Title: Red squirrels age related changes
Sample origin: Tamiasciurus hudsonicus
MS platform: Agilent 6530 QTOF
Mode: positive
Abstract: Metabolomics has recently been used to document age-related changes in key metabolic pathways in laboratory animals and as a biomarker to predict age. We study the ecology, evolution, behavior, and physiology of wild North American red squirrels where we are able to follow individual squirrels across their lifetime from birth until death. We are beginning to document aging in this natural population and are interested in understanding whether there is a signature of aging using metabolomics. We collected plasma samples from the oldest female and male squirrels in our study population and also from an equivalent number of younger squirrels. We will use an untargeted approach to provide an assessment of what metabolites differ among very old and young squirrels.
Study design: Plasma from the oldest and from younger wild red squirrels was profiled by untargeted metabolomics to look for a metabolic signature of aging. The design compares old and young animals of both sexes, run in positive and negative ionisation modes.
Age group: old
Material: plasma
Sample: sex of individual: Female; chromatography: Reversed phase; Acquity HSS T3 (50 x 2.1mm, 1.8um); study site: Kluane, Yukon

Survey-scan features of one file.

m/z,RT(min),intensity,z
431.315,22.90,2.8e5,1
569.385,22.90,1.1e5,1
453.297,22.90,4.9e4,1
284.295,22.90,1.9e4,1
409.332,22.91,6.7e4,1
586.382,22.91,4.4e4,-
419.315,22.93,3.1e4,1
567.371,22.95,1.0e5,1
583.366,22.96,4.0e5,1
585.379,22.96,1.4e5,-
380.211,22.97,1.0e5,1
321.211,22.97,8.4e4,1
332.293,22.97,6.7e4,1
603.466,22.97,5.1e4,1
546.359,22.97,4.8e4,-
364.208,22.97,3.8e4,1
310.311,22.97,3.2e4,1
339.193,22.97,2.6e4,-
578.411,22.97,2.5e4,1
362.237,22.97,2.3e4,-
378.206,22.97,2.0e4,-
327.228,22.97,1.9e4,1
283.263,22.97,1.8e4,-
381.298,22.98,1.3e5,-
574.386,22.98,1.2e5,1
647.571,22.98,1.1e5,1
812.542,22.98,3.4e4,1
552.403,22.98,6.8e4,1
419.315,23.06,2.6e4,1
461.326,23.08,2.2e4,1
347.293,23.09,6.1e4,1
365.246,23.13,1.5e5,1
360.290,23.13,3.2e4,1
413.267,23.13,4.9e5,1
803.544,23.13,1.2e5,1
391.285,23.13,1.1e5,1
343.263,23.13,5.7e4,1
436.343,23.13,3.1e4,1
783.575,23.15,1.0e5,1
371.316,23.16,1.2e5,1
763.607,23.16,9.5e4,1
393.299,23.17,7.8e5,1
319.264,23.17,3.5e5,1
338.238,23.17,2.3e4,2
341.246,23.18,1.3e5,1
179.109,23.18,5.0e4,2
287.237,23.18,2.7e4,1
336.290,23.18,2.3e4,-
445.330,23.19,1.5e5,1
485.361,23.20,2.4e4,1
295.263,23.21,1.5e5,1
167.109,23.21,7.1e4,2
314.237,23.21,4.0e4,2
263.237,23.21,2.4e4,1
317.246,23.21,2.2e4,1
187.622,23.21,2.0e4,2
397.273,23.22,2.3e4,-
423.254,23.24,7.9e4,1
407.310,23.24,6.6e4,-
323.227,23.24,4.3e4,1
364.254,23.24,3.1e4,-
585.381,23.24,2.2e4,1
382.227,23.24,2.1e4,1
840.574,23.24,2.0e4,1
796.548,23.25,1.9e4,1
457.330,23.28,6.9e4,1
435.347,23.28,1.9e4,1
360.325,23.30,4.3e5,1
338.343,23.30,3.0e5,1
675.676,23.30,2.0e4,1
580.435,23.32,2.9e4,1
367.261,23.35,9.0e4,1
345.278,23.35,3.0e4,1
321.279,23.37,3.1e4,1
816.576,23.39,1.9e4,1
175.622,23.40,4.4e4,2
441.299,23.48,7.7e4,1
297.279,23.50,4.7e4,1
168.117,23.50,2.8e4,2
188.630,23.50,2.6e4,2
541.355,23.52,4.7e4,1
423.347,23.52,2.4e4,1
525.361,23.53,3.4e4,1
125.986,23.56,8.8e4,-
184.985,23.56,5.5e4,-
99.969,23.56,2.2e4,-
143.959,23.57,6.3e4,-
84.960,23.58,3.7e4,-
485.361,23.61,4.6e5,1
445.368,23.61,1.8e5,1
947.731,23.61,5.3e4,1
675.544,23.67,5.7e4,1
697.527,23.67,3.6e4,1
145.954,23.69,2.5e4,-
168.982,23.70,4.3e4,-
555.371,23.71,6.9e4,1
608.466,23.71,2.1e4,1
539.375,23.73,3.9e4,1
140.995,23.73,1.9e4,-
186.981,23.73,2.2e4,-
701.561,23.77,1.6e5,1
723.544,23.77,9.9e4,1
370.258,23.77,3.5e4,2
641.407,23.78,1.2e5,1
497.365,23.78,8.8e4,1
721.586,23.80,3.9e4,1
625.412,23.80,2.6e4,1
774.565,23.80,1.9e4,1
796.544,23.80,1.9e4,1
743.569,23.81,2.4e4,1
711.542,23.86,2.0e5,1
800.527,23.86,1.9e4,1
689.561,23.87,2.8e5,1
364.257,23.87,2.8e4,2
778.537,23.87,2.1e4,1
481.369,23.87,1.8e4,1
719.569,23.88,2.1e4,1
469.365,23.88,1.2e5,1
826.542,23.88,2.1e4,1
569.385,23.90,1.2e6,1
429.373,23.90,1.0e5,1
804.554,23.90,9.8e4,1
592.461,23.90,2.8e4,1
293.178,23.90,2.7e4,2
754.537,23.90,2.3e4,1
620.491,23.90,1.8e4,1
564.429,23.91,2.4e5,1
566.418,23.91,3.2e4,-
839.567,23.91,2.8e4,2
848.554,23.91,2.0e4,2
547.403,23.92,4.4e5,1
831.570,23.93,3.3e4,2
553.391,23.93,1.4e6,1
823.573,23.93,3.8e4,2
531.409,23.94,1.5e6,1
815.579,23.94,4.6e4,2
576.466,23.94,2.8e4,1
604.497,23.94,2.7e4,1
730.539,23.96,8.4e4,1
285.182,23.97,4.2e4,2
550.386,23.97,2.0e4,2
84.960,24.00,2.7e4,-
125.986,24.01,6.6e4,-
143.959,24.01,5.0e4,-
184.986,24.01,4.1e4,1
168.983,24.01,3.2e4,1
780.555,24.02,3.0e5,1
802.538,24.02,1.5e5,1
409.754,24.02,3.2e4,2
145.955,24.02,1.9e4,-
778.538,24.04,3.2e5,1
397.755,24.04,6.6e4,2
476.315,24.04,2.3e4,1
756.556,24.05,8.3e5,1
775.527,24.05,2.1e4,2
703.576,24.09,1.4e6,1
722.545,24.09,2.8e4,2
725.558,24.10,2.1e5,1
780.555,24.12,2.7e5,1
371.265,24.12,5.9e4,2
830.567,24.12,4.2e4,1
802.538,24.13,9.2e4,1
409.754,24.13,1.8e4,2
768.554,24.15,6.5e4,1
790.537,24.15,2.5e4,1
828.554,24.16,1.8e5,1
422.762,24.16,3.8e4,2
806.572,24.17,5.4e5,1
766.537,24.18,4.6e4,1
744.556,24.18,1.8e5,1
782.571,24.22,1.4e6,1
740.526,24.23,2.2e4,1
804.553,24.23,2.9e5,1
801.541,24.23,2.2e4,2
729.591,24.24,8.4e4,1
410.762,24.24,5.5e4,2
125.986,24.28,5.6e4,-
184.985,24.28,3.6e4,1
143.959,24.28,4.3e4,-
168.982,24.28,3.1e4,1
84.960,24.28,2.4e4,-
732.554,24.29,1.9e5,1
754.536,24.29,8.7e4,1
385.754,24.29,2.2e4,2
727.572,24.31,3.4e4,1
792.550,24.31,2.1e4,1
705.591,24.32,1.2e5,1
770.569,24.32,4.9e4,1
806.571,24.34,8.5e5,1
828.553,24.34,2.5e5,1
422.762,24.34,5.1e4,2
478.330,24.35,1.8e4,1
717.592,24.36,8.5e4,1
764.526,24.36,2.8e4,1
832.584,24.36,2.7e4,1
410.761,24.38,3.9e4,2
809.582,24.38,3.3e4,-
804.553,24.38,2.1e5,1
782.571,24.39,1.5e6,1
758.571,24.49,1.7e6,1
